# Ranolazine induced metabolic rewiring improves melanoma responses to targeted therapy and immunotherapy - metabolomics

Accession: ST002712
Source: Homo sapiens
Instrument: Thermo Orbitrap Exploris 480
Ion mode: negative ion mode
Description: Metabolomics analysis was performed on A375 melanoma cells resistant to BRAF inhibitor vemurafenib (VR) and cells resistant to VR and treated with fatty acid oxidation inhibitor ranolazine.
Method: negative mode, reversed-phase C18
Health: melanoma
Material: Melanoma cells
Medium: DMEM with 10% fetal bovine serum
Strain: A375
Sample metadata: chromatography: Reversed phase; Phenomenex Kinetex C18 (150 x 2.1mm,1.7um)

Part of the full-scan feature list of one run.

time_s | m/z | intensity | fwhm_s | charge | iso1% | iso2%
111 | 325.148 | 1.3e5 | 2 | - | - | -
111 | 209.004 | 1.2e5 | 7 | - | - | -
111 | 103.040 | 1.0e5 | 17 | - | - | -
111 | 169.051 | 9.9e4 | 5 | - | - | -
111 | 450.198 | 9.6e4 | 2 | - | - | -
111 | 297.098 | 8.8e4 | 4 | - | - | -
111 | 389.068 | 8.4e4 | 5 | - | - | -
111 | 293.080 | 7.9e4 | 3 | - | - | -
111 | 334.114 | 7.8e4 | 3 | - | - | -
111 | 311.114 | 7.1e4 | 4 | - | - | -
111 | 403.084 | 5.8e4 | 3 | - | - | -
111 | 309.092 | 5.5e4 | 2 | - | - | -
111 | 345.050 | 3.3e5 | 9 | 1 | 14 | -
111 | 447.134 | 2.4e5 | 2 | - | - | -
111 | 291.145 | 1.8e5 | 3 | - | - | -
111 | 146.025 | 1.6e5 | 5 | - | - | -
111 | 444.142 | 1.4e5 | 5 | - | - | -
111 | 194.989 | 1.2e5 | 8 | - | - | -
111 | 71.014 | 1.2e5 | 63 | - | - | -
111 | 276.992 | 1.0e5 | 9 | - | - | -
111 | 375.052 | 6.8e4 | 5 | - | - | -
111 | 177.040 | 5.4e4 | 12 | - | - | -
111 | 471.235 | 5.1e4 | 2 | - | - | -
112 | 281.088 | 1.3e5 | 5 | - | - | -
112 | 242.074 | 8.5e4 | 4 | - | - | -
112 | 111.009 | 6.9e4 | 22 | - | - | -
112 | 380.156 | 5.9e4 | 3 | - | - | -
112 | 305.023 | 5.8e4 | 3 | - | - | -
112 | 349.187 | 5.7e4 | 4 | - | - | -
112 | 443.040 | 5.4e4 | 3 | - | - | -
112 | 82.041 | 5.0e4 | 9 | - | - | -
112 | 333.156 | 3.9e5 | 5 | - | - | -
112 | 275.114 | 1.6e5 | 7 | - | - | -
112 | 363.202 | 9.3e4 | 8 | - | - | -
112 | 167.071 | 9.1e4 | 12 | - | - | -
112 | 457.056 | 7.6e4 | 4 | - | - | -
112 | 412.966 | 6.8e5 | 2 | - | - | -
112 | 317.161 | 6.3e5 | 4 | 1 | 20 | -
112 | 277.051 | 4.2e5 | 6 | - | - | -
112 | 343.140 | 3.1e5 | 6 | 1 | 24 | -
112 | 307.065 | 2.4e5 | 5 | - | - | -
112 | 375.202 | 1.5e5 | 10 | - | - | -
112 | 276.054 | 1.3e5 | 6 | - | - | -
112 | 403.161 | 1.0e5 | 6 | - | - | -
112 | 381.102 | 6.7e4 | 5 | - | - | -
112 | 293.124 | 5.7e4 | 2 | - | - | -
112 | 237.117 | 5.6e4 | 5 | - | - | -
112 | 421.208 | 5.4e4 | 4 | - | - | -
113 | 368.977 | 4.0e5 | 1 | - | - | -
113 | 106.041 | 2.7e5 | 1 | - | - | -
113 | 297.065 | 1.3e5 | 8 | - | - | -
113 | 327.164 | 1.1e5 | 4 | - | - | -
113 | 445.244 | 8.4e4 | 6 | - | - | -
113 | 398.951 | 7.1e4 | 5 | - | - | -
113 | 354.925 | 6.3e4 | 5 | - | - | -
113 | 288.953 | 5.3e4 | 6 | - | - | -
113 | 357.156 | 2.5e5 | 7 | - | - | -
113 | 361.187 | 1.6e5 | 8 | - | - | -
113 | 239.129 | 1.5e5 | 7 | - | - | -
113 | 135.045 | 1.2e5 | 5 | - | - | -
113 | 339.163 | 8.9e4 | 2 | - | - | -
113 | 139.076 | 7.3e4 | 9 | - | - | -
113 | 407.192 | 6.1e4 | 4 | - | - | -
113 | 436.182 | 5.3e4 | 2 | - | - | -
113 | 243.160 | 4.3e5 | 2 | 1 | 12 | -
113 | 309.061 | 2.7e5 | 2 | - | - | -
113 | 323.076 | 2.1e5 | 2 | - | - | -
113 | 303.181 | 1.9e5 | 3 | - | - | -
113 | 113.061 | 1.5e5 | 9 | - | - | -
113 | 102.957 | 1.5e5 | 11 | - | - | -
113 | 320.190 | 7.9e4 | 2 | - | - | -
113 | 391.064 | 7.3e4 | 2 | - | - | -
113 | 353.161 | 6.8e4 | 9 | - | - | -
113 | 316.948 | 6.6e4 | 7 | - | - | -
113 | 137.061 | 5.7e4 | 5 | - | - | -
113 | 80.917 | 5.6e4 | 3 | - | - | -
113 | 353.137 | 5.6e4 | 3 | - | - | -
113 | 302.073 | 3.1e5 | 7 | - | - | -
113 | 295.119 | 2.4e5 | 3 | - | - | -
113 | 253.093 | 1.6e5 | 9 | - | - | -
113 | 267.124 | 1.6e5 | 5 | - | - | -
113 | 248.960 | 1.3e5 | 8 | - | - | -
113 | 445.208 | 1.2e5 | 9 | - | - | -
113 | 97.030 | 9.4e4 | 3 | - | - | -
113 | 339.145 | 9.3e4 | 7 | - | - | -
113 | 291.008 | 9.1e4 | 6 | - | - | -
113 | 349.202 | 7.8e4 | 1 | - | - | -
113 | 391.161 | 6.7e4 | 11 | - | - | -
113 | 205.107 | 6.4e4 | 6 | - | - | -
113 | 475.218 | 6.1e4 | 4 | - | - | -
113 | 269.249 | 6.0e4 | 3 | - | - | -
113 | 223.098 | 5.7e4 | 6 | - | - | -
113 | 253.217 | 5.6e4 | 4 | - | - | -
114 | 215.092 | 6.8e5 | 3 | 1 | 11 | -
114 | 253.108 | 2.8e5 | 3 | - | - | -
114 | 327.145 | 2.0e5 | 6 | - | - | -
114 | 321.156 | 1.6e5 | 4 | - | - | -
114 | 304.213 | 1.1e5 | 2 | - | - | -
114 | 151.076 | 7.9e4 | 4 | - | - | -
114 | 195.066 | 7.2e4 | 6 | - | - | -
